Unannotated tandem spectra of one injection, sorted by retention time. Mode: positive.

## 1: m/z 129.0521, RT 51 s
81.7464 [9%]
129.0534 [100%]

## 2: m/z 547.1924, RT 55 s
177.8618 [2%]
233.0784 [24%]
269.0535 [2%]
337.1042 [100%]
338.0406 [5%]
338.1055 [13%]
339.1112 [5%]
339.1586 [2%]

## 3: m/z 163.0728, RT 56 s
105.0317 [20%]
163.0740 [100%]

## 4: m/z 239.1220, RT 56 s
83.0874 [13%]
105.0247 [36%]
117.0960 [12%]
121.1009 [13%]
139.0418 [18%]
150.9491 [13%]
160.9207 [14%]
161.2056 [6%]
163.0747 [100%]
164.0882 [14%]
164.1200 [4%]
165.0775 [20%]
167.0683 [11%]
183.0188 [11%]

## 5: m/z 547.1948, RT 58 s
181.0318 [4%]
233.0404 [6%]
233.0798 [19%]
234.0692 [2%]
234.0916 [4%]
265.1685 [2%]
336.9643 [3%]
337.1037 [100%]
338.1032 [17%]
339.0680 [2%]
339.1167 [12%]
453.3175 [2%]
489.1241 [2%]
511.5349 [3%]

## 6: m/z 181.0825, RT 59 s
123.0485 [17%]
148.9735 [22%]
157.9759 [14%]
159.9683 [23%]
177.9688 [18%]
181.0825 [100%]

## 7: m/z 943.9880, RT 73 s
165.0893 [3%]
324.8122 [3%]
371.1965 [4%]
418.8270 [3%]
431.1171 [5%]
543.2386 [4%]
567.9764 [3%]
634.2844 [4%]
657.9835 [4%]
677.9518 [3%]
874.6607 [4%]
901.8815 [2%]
940.9932 [4%]
943.9846 [100%]

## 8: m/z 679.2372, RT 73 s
337.0128 [4%]
337.1023 [66%]
338.0983 [17%]
339.1089 [3%]
365.0280 [2%]
365.0790 [9%]
365.1342 [100%]
365.2100 [3%]
366.1357 [22%]
367.1139 [6%]
367.1484 [4%]

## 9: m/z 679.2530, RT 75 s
333.1999 [2%]
336.7423 [2%]
337.0196 [4%]
337.1023 [43%]
338.0275 [2%]
338.1055 [16%]
339.1185 [4%]
364.6541 [3%]
364.9649 [2%]
365.1331 [100%]
366.0913 [4%]
366.1388 [28%]
367.1458 [5%]
399.0760 [2%]

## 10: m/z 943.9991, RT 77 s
233.0764 [3%]
419.1256 [2%]
507.9912 [3%]
587.8828 [3%]
622.0419 [2%]
657.9563 [2%]
658.9047 [2%]
662.2405 [2%]
676.4860 [3%]
678.9722 [3%]
709.9341 [2%]
810.1279 [4%]
915.7544 [2%]
943.9890 [100%]

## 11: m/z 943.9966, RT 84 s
233.0915 [4%]
283.1066 [8%]
294.8292 [6%]
352.7906 [4%]
453.9510 [6%]
454.8956 [8%]
566.9385 [4%]
598.9927 [6%]
678.9639 [4%]
690.5187 [4%]
902.0114 [4%]
902.9608 [6%]
940.9592 [5%]
944.0021 [100%]

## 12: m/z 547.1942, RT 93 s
161.9836 [4%]
233.0663 [13%]
234.0359 [3%]
252.1431 [4%]
265.0075 [5%]
335.1396 [3%]
337.0284 [4%]
337.1017 [100%]
338.1061 [13%]
339.0961 [4%]
339.8690 [4%]
366.0547 [3%]
485.7862 [3%]
499.2317 [4%]

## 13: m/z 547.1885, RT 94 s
233.0793 [16%]
311.1699 [2%]
337.1025 [100%]
338.1036 [16%]
339.1083 [3%]
340.1113 [2%]
528.1600 [2%]

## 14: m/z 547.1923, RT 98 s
233.0798 [10%]
234.0847 [5%]
337.0273 [3%]
337.1042 [100%]
338.1024 [19%]
477.1290 [2%]

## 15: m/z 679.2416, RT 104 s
203.0578 [2%]
337.1048 [42%]
338.1088 [13%]
365.0464 [6%]
365.1342 [100%]
366.1318 [29%]
367.1432 [4%]
496.8214 [2%]

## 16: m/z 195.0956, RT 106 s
105.0285 [100%]
135.0485 [98%]
171.9604 [69%]

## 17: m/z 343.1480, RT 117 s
95.0724 [4%]
105.0130 [5%]
105.0335 [11%]
144.9555 [5%]
163.0445 [22%]
163.0709 [100%]
164.0759 [15%]
165.0784 [5%]
213.0195 [5%]
234.0853 [6%]
300.0388 [5%]
303.1694 [5%]
324.1762 [5%]
326.0178 [5%]

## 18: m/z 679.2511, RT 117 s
262.1149 [2%]
337.0125 [3%]
337.0988 [36%]
338.1103 [7%]
339.1189 [4%]
365.1319 [100%]
366.1345 [22%]

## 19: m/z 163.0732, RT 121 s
105.0354 [20%]
106.0403 [6%]
163.0728 [100%]

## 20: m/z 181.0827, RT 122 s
80.9492 [19%]
129.9876 [33%]
138.0897 [13%]
159.9712 [100%]
177.9498 [25%]

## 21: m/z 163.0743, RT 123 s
95.0481 [10%]
105.0032 [9%]
105.0333 [49%]
106.0366 [7%]
107.0650 [10%]
120.9766 [15%]
163.0729 [100%]

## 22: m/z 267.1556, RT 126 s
116.9892 [27%]
178.8942 [9%]
245.1158 [6%]
263.0710 [12%]
267.1566 [100%]

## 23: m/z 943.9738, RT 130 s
104.1145 [3%]
233.0694 [11%]
248.9061 [5%]
365.1388 [7%]
368.9241 [7%]
377.8667 [14%]
539.9383 [8%]
677.9747 [8%]
678.0130 [7%]
738.5709 [2%]
922.9834 [3%]
943.9741 [100%]

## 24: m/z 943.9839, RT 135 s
290.0839 [4%]
338.1019 [3%]
396.0369 [3%]
426.6906 [3%]
545.9086 [3%]
565.9367 [3%]
565.9733 [5%]
604.8671 [3%]
694.6523 [4%]
710.9831 [4%]
830.3669 [4%]
845.9319 [3%]
940.9788 [3%]
943.9919 [100%]

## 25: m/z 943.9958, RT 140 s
335.1664 [4%]
527.9067 [4%]
563.3060 [4%]
565.9616 [4%]
579.6652 [4%]
622.5599 [3%]
630.6670 [5%]
642.8470 [4%]
647.1201 [4%]
684.5401 [5%]
703.2599 [5%]
710.5795 [4%]
941.0638 [4%]
943.9984 [100%]

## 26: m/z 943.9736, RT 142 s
337.1133 [4%]
338.0773 [4%]
338.1133 [7%]
417.1162 [3%]
422.9079 [6%]
439.8696 [4%]
566.9213 [6%]
628.9060 [5%]
832.9447 [5%]
857.2604 [4%]
901.9907 [7%]
903.8651 [6%]
925.1234 [4%]
943.9859 [100%]

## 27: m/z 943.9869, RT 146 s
157.0838 [8%]
233.0746 [8%]
237.0735 [9%]
306.7408 [6%]
309.0062 [8%]
338.1073 [13%]
430.7091 [6%]
434.8913 [6%]
512.7256 [8%]
593.9211 [6%]
604.9966 [8%]
629.9930 [7%]
663.3210 [10%]
943.9837 [100%]

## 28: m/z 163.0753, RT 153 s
105.0038 [15%]
105.0337 [27%]
122.0180 [13%]
163.0730 [100%]

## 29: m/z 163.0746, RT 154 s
105.0333 [28%]
163.0759 [100%]

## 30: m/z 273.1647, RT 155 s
149.0375 [4%]
179.8130 [3%]
195.0810 [14%]
196.9140 [5%]
230.2089 [9%]
255.0924 [12%]
257.2206 [6%]
271.1555 [9%]
273.1664 [100%]

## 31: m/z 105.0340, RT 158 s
105.0356 [100%]
105.2138 [4%]
105.3611 [10%]

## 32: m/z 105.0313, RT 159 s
105.0341 [100%]

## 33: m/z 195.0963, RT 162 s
95.0709 [10%]
135.0368 [15%]
149.0806 [5%]
170.9758 [16%]
195.0951 [100%]

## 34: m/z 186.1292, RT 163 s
113.0351 [22%]
123.0823 [6%]
125.0971 [14%]
163.1144 [100%]
164.9765 [13%]
178.8091 [5%]
181.0847 [12%]
181.1166 [8%]
186.1322 [71%]

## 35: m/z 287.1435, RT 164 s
162.9733 [90%]
215.0230 [62%]
215.0939 [100%]
215.1172 [94%]
229.0590 [72%]
249.1757 [70%]
283.0761 [45%]
285.1224 [55%]

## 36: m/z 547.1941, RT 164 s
233.0795 [12%]
234.0669 [4%]
336.9177 [2%]
336.9766 [2%]
337.0276 [6%]
337.1015 [100%]
337.2004 [2%]
338.1085 [27%]
339.0843 [3%]
339.1070 [2%]
382.9810 [2%]
389.0814 [2%]
431.9563 [2%]
527.1349 [2%]

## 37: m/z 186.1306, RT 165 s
105.0285 [16%]
125.0623 [9%]
127.0947 [16%]
140.1118 [14%]
156.8217 [5%]
159.9570 [13%]
163.0153 [12%]
163.1225 [54%]
164.1044 [14%]
167.1061 [11%]
169.0804 [14%]
169.1105 [12%]
186.1317 [100%]

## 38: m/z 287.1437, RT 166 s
90.9742 [100%]
169.0828 [88%]
215.1154 [51%]
216.1350 [79%]
283.1000 [56%]
285.0890 [83%]

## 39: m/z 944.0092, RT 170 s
211.0570 [78%]
217.0351 [100%]
225.0825 [71%]
247.9299 [80%]
284.1666 [45%]
285.0722 [60%]
295.0484 [60%]
332.9933 [93%]
337.0801 [49%]
436.9109 [76%]
451.9711 [48%]
455.1475 [45%]
626.8840 [43%]
941.0146 [54%]

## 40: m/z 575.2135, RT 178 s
225.0411 [9%]
252.8850 [7%]
259.0864 [6%]
261.1042 [28%]
262.0998 [9%]
263.0827 [6%]
337.1014 [84%]
338.1066 [18%]
353.0680 [6%]
365.1343 [100%]
366.1274 [18%]
367.0988 [7%]
371.1199 [6%]
413.0568 [8%]

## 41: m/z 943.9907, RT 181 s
253.1150 [10%]
261.1075 [5%]
285.0659 [6%]
337.1103 [7%]
398.9695 [7%]
407.0958 [10%]
428.6890 [4%]
445.2295 [5%]
565.9629 [6%]
657.9739 [4%]
667.7896 [5%]
683.3258 [5%]
901.9236 [8%]
944.0038 [100%]

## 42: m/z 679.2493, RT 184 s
243.1028 [2%]
337.0098 [3%]
337.0529 [4%]
337.1050 [51%]
338.1113 [10%]
339.1004 [4%]
365.0062 [3%]
365.0450 [2%]
365.1332 [100%]
366.1412 [27%]
367.1314 [3%]

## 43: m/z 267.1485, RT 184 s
83.0852 [85%]
122.9840 [96%]
157.0949 [22%]
157.1359 [26%]
173.1221 [64%]
193.1035 [60%]
195.0991 [68%]
209.0803 [49%]
233.0674 [100%]
249.1416 [64%]

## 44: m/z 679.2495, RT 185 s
337.1041 [58%]
338.1069 [12%]
365.1374 [100%]
366.1368 [22%]
367.1380 [2%]

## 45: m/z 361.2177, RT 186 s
90.9747 [5%]
105.0173 [10%]
149.0545 [3%]
163.0751 [100%]
164.0756 [7%]
169.0207 [6%]
199.1338 [3%]
221.1107 [3%]
256.2384 [2%]
317.0387 [3%]
342.2711 [3%]
343.1229 [5%]
361.2189 [72%]

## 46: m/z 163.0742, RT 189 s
105.0355 [19%]
163.0764 [100%]

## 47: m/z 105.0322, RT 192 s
96.0433 [17%]
105.0328 [100%]

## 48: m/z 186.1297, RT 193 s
75.0301 [11%]
105.0315 [11%]
107.0874 [14%]
127.0893 [18%]
143.0918 [10%]
145.1093 [10%]
159.9628 [11%]
162.0149 [12%]
163.1126 [96%]
164.0851 [12%]
164.1119 [14%]
167.1019 [12%]
181.1224 [22%]
186.1268 [100%]

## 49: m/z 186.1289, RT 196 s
83.0824 [20%]
101.9422 [28%]
105.0349 [18%]
107.0538 [20%]
115.0484 [23%]
146.1129 [11%]
163.0567 [6%]
163.1135 [100%]
164.1097 [15%]
181.0673 [4%]
181.1208 [35%]

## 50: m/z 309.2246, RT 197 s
111.0236 [14%]
117.0452 [10%]
117.0877 [79%]
118.0963 [21%]
148.0676 [6%]
175.1314 [48%]
193.1494 [17%]
217.1816 [11%]
233.1772 [7%]
251.1934 [6%]
252.1849 [7%]
264.1619 [9%]
307.1470 [9%]
309.2216 [100%]

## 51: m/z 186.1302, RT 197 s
119.0130 [14%]
127.0803 [18%]
135.0871 [17%]
139.0387 [26%]
145.1058 [30%]
147.0909 [22%]
163.0536 [21%]
163.1141 [100%]
164.0988 [33%]
166.9816 [17%]
167.0660 [16%]
169.1065 [14%]
181.0483 [17%]
181.1318 [69%]

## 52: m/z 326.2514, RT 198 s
117.0555 [16%]
117.0838 [17%]
143.1095 [11%]
175.1321 [18%]
227.1730 [12%]
266.1716 [13%]
276.9393 [13%]
285.1212 [13%]
285.2687 [15%]
289.1865 [11%]
302.9888 [13%]
309.2007 [27%]
309.2320 [100%]
310.2274 [25%]

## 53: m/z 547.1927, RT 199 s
233.0003 [3%]
233.0773 [15%]
337.0988 [100%]
338.1039 [21%]
339.0917 [2%]

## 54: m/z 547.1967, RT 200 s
206.1188 [2%]
233.0802 [18%]
234.0797 [5%]
267.0390 [2%]
337.1040 [100%]
338.1049 [22%]
339.1049 [8%]

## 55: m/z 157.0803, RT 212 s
139.0434 [23%]
157.0785 [100%]

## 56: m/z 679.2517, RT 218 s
337.0219 [2%]
337.1030 [58%]
338.1098 [11%]
339.0983 [2%]
365.0342 [3%]
365.1345 [100%]
366.1406 [23%]
367.1362 [6%]
368.1071 [3%]

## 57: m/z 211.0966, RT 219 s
105.0360 [37%]
130.1138 [4%]
149.0258 [26%]
149.0608 [100%]
150.0669 [24%]

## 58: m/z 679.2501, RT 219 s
337.1016 [47%]
338.0925 [11%]
339.0910 [2%]
365.0442 [4%]
365.1362 [100%]
366.1426 [15%]
367.1407 [3%]

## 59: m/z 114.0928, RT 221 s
93.0391 [24%]
114.0931 [100%]

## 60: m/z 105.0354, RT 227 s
96.9968 [14%]
105.0354 [100%]

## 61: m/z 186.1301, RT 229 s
79.0260 [5%]
105.0331 [5%]
119.0036 [6%]
121.0677 [5%]
127.0894 [9%]
128.1033 [6%]
145.0033 [6%]
145.1051 [33%]
163.1127 [88%]
164.1123 [10%]
179.0040 [4%]
181.1227 [52%]
182.1254 [5%]
186.1281 [100%]

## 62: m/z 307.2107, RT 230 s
100.9379 [17%]
107.0753 [20%]
122.0145 [21%]
163.0786 [25%]
165.0172 [29%]
205.1155 [17%]
223.1133 [22%]
239.1134 [39%]
247.0891 [26%]
253.1419 [24%]
289.1351 [18%]
289.2744 [21%]
305.1491 [23%]
307.2072 [100%]

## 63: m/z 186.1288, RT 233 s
93.0347 [2%]
107.0508 [2%]
127.0953 [11%]
128.0911 [3%]
145.1072 [5%]
146.1007 [3%]
163.0586 [4%]
163.1128 [78%]
164.1177 [9%]
169.0707 [3%]
181.1231 [17%]
182.1429 [2%]
182.9287 [2%]
186.1294 [100%]

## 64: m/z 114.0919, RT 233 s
113.9622 [14%]
114.0683 [28%]
114.0920 [100%]

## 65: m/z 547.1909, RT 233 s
131.9666 [2%]
233.0768 [25%]
277.0854 [2%]
337.0079 [4%]
337.1014 [100%]
338.1033 [29%]
339.0713 [4%]
339.1087 [4%]
365.1263 [2%]

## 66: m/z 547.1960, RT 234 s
233.0755 [13%]
234.0799 [6%]
337.0085 [3%]
337.1022 [100%]
338.0451 [5%]
338.1073 [30%]
339.1050 [2%]

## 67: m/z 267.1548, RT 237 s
95.0871 [19%]
109.0636 [22%]
167.1069 [16%]
191.0465 [10%]
231.1640 [22%]
240.8581 [23%]
267.1526 [100%]

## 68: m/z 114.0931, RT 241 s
113.9639 [41%]
114.0861 [100%]

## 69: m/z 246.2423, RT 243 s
124.0718 [35%]
138.9477 [43%]
139.0073 [52%]
203.0102 [53%]
203.0396 [100%]
204.0245 [59%]
244.0285 [99%]

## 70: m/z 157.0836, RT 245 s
138.2019 [5%]
157.0851 [100%]

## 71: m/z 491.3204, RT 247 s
244.7484 [38%]
276.1468 [48%]
279.1642 [42%]
281.1410 [100%]
290.9414 [45%]
329.2195 [44%]
337.0953 [85%]
338.1156 [51%]
340.9798 [51%]
396.7345 [48%]
399.1145 [35%]
433.2747 [37%]
443.2117 [61%]
489.4183 [66%]

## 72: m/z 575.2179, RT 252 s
231.0881 [9%]
235.1277 [8%]
243.0948 [8%]
261.1100 [41%]
262.1216 [8%]
337.0597 [20%]
337.0999 [69%]
338.1068 [34%]
339.0899 [9%]
339.1089 [10%]
365.1297 [100%]
366.1332 [35%]
368.0322 [12%]
531.0386 [9%]

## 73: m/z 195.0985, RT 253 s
122.9040 [5%]
127.0864 [32%]
171.0054 [19%]
177.0685 [18%]
195.0962 [100%]

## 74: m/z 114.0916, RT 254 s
114.0511 [55%]
114.0936 [100%]

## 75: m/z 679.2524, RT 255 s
337.1018 [52%]
338.0480 [2%]
338.1046 [11%]
364.9928 [3%]
365.1334 [100%]
366.1333 [25%]
367.1398 [6%]

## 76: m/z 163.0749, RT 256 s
105.0368 [100%]
126.0980 [51%]

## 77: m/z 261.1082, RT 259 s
93.9389 [8%]
181.1079 [7%]
225.1521 [6%]
243.1648 [6%]
257.1674 [4%]
261.1045 [100%]

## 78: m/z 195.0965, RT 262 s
151.0283 [17%]
195.0996 [100%]

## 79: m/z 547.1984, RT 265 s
117.0917 [2%]
233.0742 [12%]
234.0894 [4%]
267.0744 [4%]
313.1978 [4%]
320.9156 [2%]
337.1039 [100%]
338.0282 [2%]
338.1038 [31%]
339.1069 [3%]
495.9802 [2%]
521.0234 [3%]
544.3956 [2%]
545.3897 [2%]

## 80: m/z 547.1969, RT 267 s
233.0776 [16%]
336.9526 [2%]
337.1047 [100%]
338.1029 [15%]
339.1074 [6%]
544.4017 [2%]

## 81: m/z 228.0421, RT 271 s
90.9783 [17%]
105.0375 [47%]
125.1321 [17%]
149.0334 [13%]
149.0580 [45%]
150.0193 [15%]
150.0510 [21%]
193.1192 [11%]
193.1671 [14%]
199.1090 [18%]
204.9620 [11%]
211.0948 [42%]
228.0415 [100%]

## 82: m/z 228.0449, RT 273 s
105.0363 [23%]
107.0273 [16%]
118.8972 [12%]
127.0743 [35%]
149.0586 [64%]
150.0664 [16%]
186.0969 [15%]
209.1234 [26%]
209.1591 [23%]
210.1582 [21%]
211.0951 [100%]
211.1365 [14%]
211.2342 [10%]
213.1183 [18%]

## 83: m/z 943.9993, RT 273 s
123.0806 [8%]
159.1284 [9%]
337.1011 [15%]
341.2300 [11%]
357.0863 [9%]
364.9103 [13%]
365.1301 [7%]
426.6821 [9%]
433.1161 [7%]
451.1310 [11%]
627.2968 [9%]
780.4427 [8%]
781.0175 [8%]
944.0047 [100%]

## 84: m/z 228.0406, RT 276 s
97.0591 [43%]
149.0563 [100%]
166.1326 [16%]
168.0635 [54%]
169.1689 [17%]
181.1560 [33%]
187.1083 [51%]
209.1531 [64%]
211.0237 [24%]
211.0753 [50%]
212.1024 [48%]

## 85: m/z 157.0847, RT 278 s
148.0041 [9%]
157.0819 [100%]

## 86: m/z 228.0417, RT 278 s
99.0394 [15%]
113.0523 [15%]
125.0947 [18%]
127.0645 [14%]
149.0631 [44%]
150.0642 [17%]
153.0929 [15%]
193.1241 [14%]
199.0458 [19%]
209.1525 [17%]
211.0844 [11%]
212.1008 [23%]
215.0165 [11%]
228.0435 [100%]

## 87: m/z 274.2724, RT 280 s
88.0738 [4%]
171.9994 [6%]
209.8038 [3%]
227.1011 [2%]
233.1871 [1%]
250.0844 [4%]
256.2502 [5%]
256.2666 [4%]
257.1257 [2%]
257.2585 [3%]
264.0292 [3%]
267.0477 [7%]
269.9557 [1%]
274.2693 [100%]

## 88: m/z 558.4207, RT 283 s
117.0933 [80%]
131.0689 [14%]
175.1345 [44%]
227.1366 [15%]
233.0719 [14%]
233.1652 [16%]
337.0957 [14%]
428.9229 [15%]
541.2863 [22%]
541.3437 [22%]
541.3936 [77%]
542.3777 [24%]
543.3939 [13%]
558.4214 [100%]

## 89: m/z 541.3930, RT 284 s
117.0785 [61%]
117.0900 [47%]
118.0806 [28%]
175.1323 [100%]
176.1378 [36%]
233.0625 [20%]
233.1722 [41%]
291.2198 [27%]
309.2148 [25%]
315.1349 [21%]
337.1122 [27%]
338.1020 [27%]
367.2729 [18%]
386.4695 [19%]

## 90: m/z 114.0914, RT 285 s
108.2043 [16%]
110.3096 [5%]
114.0936 [100%]

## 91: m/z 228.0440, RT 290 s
93.0720 [18%]
105.0223 [12%]
109.1090 [22%]
149.0476 [19%]
157.0701 [24%]
203.9586 [9%]
209.1564 [13%]
209.1855 [3%]
211.0866 [14%]
211.1075 [17%]
211.1393 [3%]
228.0437 [100%]

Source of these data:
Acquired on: maXis
Study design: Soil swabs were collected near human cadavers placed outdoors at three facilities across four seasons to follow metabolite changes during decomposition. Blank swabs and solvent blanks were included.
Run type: blank
Method: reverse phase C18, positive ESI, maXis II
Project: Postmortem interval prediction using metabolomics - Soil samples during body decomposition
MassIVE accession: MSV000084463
